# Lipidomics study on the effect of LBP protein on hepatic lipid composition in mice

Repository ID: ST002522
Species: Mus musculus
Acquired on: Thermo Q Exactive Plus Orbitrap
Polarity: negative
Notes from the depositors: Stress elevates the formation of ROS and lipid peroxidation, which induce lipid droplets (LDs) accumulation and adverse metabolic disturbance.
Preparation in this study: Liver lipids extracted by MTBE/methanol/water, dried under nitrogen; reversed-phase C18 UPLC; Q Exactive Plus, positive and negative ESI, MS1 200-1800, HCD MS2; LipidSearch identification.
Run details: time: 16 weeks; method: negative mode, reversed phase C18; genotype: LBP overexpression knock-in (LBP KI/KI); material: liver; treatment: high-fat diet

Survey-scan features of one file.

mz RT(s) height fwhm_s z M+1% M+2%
267.122 925 3.7e4 12 - - -
818.720 927 6.3e4 6 - - -
237.869 927 4.2e4 60 - - -
280.936 927 3.8e4 64 - - -
878.661 928 4.5e4 18 - - -
1563.939 930 1.2e5 7 1 97 52
1631.927 930 7.8e4 4 1 58 -
900.626 930 6.6e4 6 - - -
1555.913 930 5.0e4 8 - - -
1553.906 930 4.3e4 10 - - -
804.570 931 1.1e5 6 1 43 -
288.934 932 5.2e4 66 - - -
240.869 932 4.8e4 85 - - -
866.606 932 4.6e4 6 - - -
253.179 932 4.3e4 31 - - -
718.851 932 4.0e4 8 - - -
475.883 932 3.6e4 10 - - -
285.132 932 3.6e4 14 - - -
792.855 932 3.5e4 15 - - -
374.904 934 2.5e5 18 - - -
1499.984 934 1.6e5 11 1 74 34
646.853 934 9.2e4 17 - - -
296.888 934 8.5e4 18 - - -
404.879 934 7.2e4 13 - - -
279.855 934 7.0e4 79 - - -
556.877 934 6.1e4 12 - - -
784.700 934 5.5e4 7 - - -
1521.964 934 5.2e4 11 1 63 -
521.910 934 4.8e4 12 - - -
404.926 934 4.7e4 7 - - -
434.859 934 4.6e4 12 - - -
458.864 934 4.5e4 11 - - -
410.862 934 4.0e4 12 - - -
289.883 934 3.9e4 27 - - -
526.852 935 4.8e4 14 - - -
734.825 935 4.4e4 14 - - -
570.834 935 4.3e4 8 - - -
352.910 935 3.7e4 10 - - -
265.949 935 3.6e4 29 - - -
714.840 936 4.8e4 14 - - -
523.086 936 4.5e4 83 - - -
648.851 936 4.4e4 5 - - -
708.824 936 4.2e4 12 - - -
401.120 938 7.7e4 59 - - -
568.837 938 4.8e4 54 - - -
636.823 938 4.3e4 8 - - -
575.860 938 3.7e4 12 - - -
1397.939 939 6.7e4 7 1 96 -
357.875 939 6.1e4 114 - - -
466.839 939 5.8e4 22 - - -
330.865 939 5.0e4 11 - - -
388.823 939 3.7e4 32 - - -
460.822 939 3.7e4 12 - - -
223.026 941 1.9e5 5 - - -
1445.938 941 1.4e5 8 1 93 -
534.827 941 4.1e4 15 - - -
209.080 941 4.0e4 27 - - -
562.146 941 4.0e4 90 - - -
1513.925 941 3.9e4 11 - - -
239.058 942 1.1e5 5 - - -
313.076 942 8.3e4 5 - - -
254.773 943 1.4e5 8 - - -
763.572 943 8.6e4 15 1 66 -
1529.910 943 8.1e4 6 1 125 96
267.142 943 7.8e4 45 - - -
255.820 943 5.7e4 12 - - -
845.479 943 5.6e4 8 - - -
1549.896 943 5.5e4 8 - - -
1533.919 943 4.6e4 7 1 103 -
317.828 943 4.5e4 19 - - -
502.134 943 4.2e4 43 - - -
262.136 943 3.8e4 164 - - -
379.080 943 3.5e4 21 - - -
1607.927 945 1.5e5 7 1 84 46
377.083 945 1.1e5 55 - - -
358.698 945 8.7e4 12 - - -
266.762 945 8.3e4 10 - - -
1675.914 945 6.1e4 8 1 93 -
201.939 945 5.9e4 88 - - -
1618.882 945 4.4e4 6 - - -
303.143 945 3.9e4 34 - - -
1599.886 945 3.7e4 7 - - -
768.704 946 8.6e4 6 - - -
255.122 946 5.2e4 140 - - -
390.904 946 5.0e4 34 - - -
203.939 946 5.0e4 66 - - -
513.376 946 4.8e4 15 - - -
1633.941 947 3.7e4 6 1 83 -
272.796 947 3.7e4 15 - - -
448.636 949 2.9e5 11 - - -
1497.969 949 2.0e5 10 1 102 62
266.150 949 1.9e5 101 - - -
491.356 949 1.2e5 14 1 41 -
1565.953 949 6.7e4 8 1 91 -
888.527 949 5.4e4 12 - - -
579.238 949 5.2e4 23 - - -
272.834 949 4.7e4 52 - - -
377.708 949 4.1e4 10 - - -
405.265 949 3.9e4 14 - - -
521.910 950 4.2e4 12 - - -
493.239 950 4.2e4 92 - - -
458.864 950 4.0e4 11 - - -
1503.004 951 4.9e4 10 - - -
556.877 951 4.5e4 37 - - -
714.839 951 4.1e4 23 - - -
223.026 953 1.5e5 6 - - -
214.949 953 5.4e4 23 - - -
734.825 953 4.3e4 10 - - -
508.873 953 3.8e4 41 - - -
334.137 954 4.4e4 95 - - -
366.872 954 4.1e4 12 - - -
536.881 956 8.3e4 15 - - -
364.875 956 6.7e4 36 - - -
298.885 956 6.0e4 34 - - -
580.863 956 4.4e4 15 - - -
420.903 956 4.0e4 44 - - -
392.853 956 3.9e4 33 - - -
238.868 956 3.9e4 58 - - -
692.851 956 3.8e4 7 - - -
374.831 956 3.7e4 6 - - -
810.707 957 2.2e5 6 - - -
903.645 957 1.6e5 6 - - -
837.725 957 1.3e5 6 - - -
571.866 957 5.1e4 22 - - -
502.847 957 5.0e4 26 - - -
215.027 957 4.8e4 15 - - -
512.163 957 4.2e4 69 - - -
527.868 957 3.9e4 10 - - -
370.884 957 3.8e4 17 - - -
592.833 957 3.6e4 11 - - -
429.857 957 3.5e4 29 - - -
439.886 959 1.5e5 59 - - -
500.824 959 9.9e4 11 - - -
443.863 959 7.8e4 28 - - -
412.850 959 4.5e4 45 - - -
438.870 959 3.6e4 8 - - -
1399.957 960 8.3e4 7 1 75 35
203.008 960 3.7e4 14 - - -
1541.956 961 1.4e5 8 1 100 49
1609.941 961 8.6e4 6 1 71 -
299.184 961 4.7e4 114 - - -
1531.923 961 4.5e4 6 - - -
1677.927 961 4.3e4 7 - - -
265.849 961 3.7e4 37 - - -
260.770 963 2.7e5 10 - - -
264.765 963 1.9e5 10 - - -
252.776 963 1.0e5 13 - - -
375.875 963 8.1e4 37 - - -
266.762 963 7.8e4 10 - - -
285.773 963 4.5e4 11 - - -
223.026 964 2.5e5 6 - - -
239.058 964 9.4e4 6 - - -
1499.982 964 9.4e4 8 1 74 63
307.189 965 5.9e4 173 - - -
292.043 965 4.5e4 269 - - -
289.883 965 4.4e4 63 - - -
494.614 965 4.1e4 42 - - -
392.893 967 3.5e4 59 - - -
435.891 968 1.9e5 61 - - -
404.879 968 6.8e4 33 - - -
395.891 968 4.8e4 62 - - -
488.890 968 4.8e4 39 - - -
700.478 968 3.8e4 101 - - -
974.813 970 1.4e5 8 - - -
948.797 971 2.6e5 4 - - -
443.067 971 7.5e4 9 - - -
950.807 971 3.8e4 8 - - -
311.184 971 3.5e4 26 - - -
313.076 972 8.9e4 5 - - -
272.229 972 5.6e4 160 - - -
223.026 974 2.8e5 5 - - -
239.058 974 1.4e5 7 - - -
380.269 974 8.6e4 12 - - -
303.911 974 3.9e4 32 - - -
245.101 974 3.6e4 203 - - -
455.099 975 7.4e4 65 - - -
323.104 976 7.4e4 45 - - -
317.963 976 4.1e4 61 - - -
1427.988 978 2.8e5 8 1 80 40
333.133 978 2.5e5 134 - - -
262.767 978 2.4e5 7 - - -
1454.002 978 1.6e5 8 1 90 48
1401.972 978 1.3e5 7 1 83 38
375.711 978 9.8e4 8 - - -
207.868 978 7.3e4 10 - - -
207.835 978 5.9e4 12 - - -
285.773 978 4.3e4 6 - - -
598.851 978 4.3e4 6 - - -
292.771 978 4.1e4 22 - - -
303.143 978 3.8e4 134 - - -
586.685 979 1.6e5 7 - - -
805.619 979 1.6e5 18 1 58 30
587.687 979 1.2e5 23 - - -
313.864 979 1.0e5 10 - - -
213.013 979 1.0e5 15 - - -
221.153 979 9.0e4 78 - - -
224.802 979 8.2e4 12 - - -
1480.014 979 7.9e4 7 1 69 -
513.339 979 5.8e4 8 - - -
415.040 979 5.6e4 32 - - -
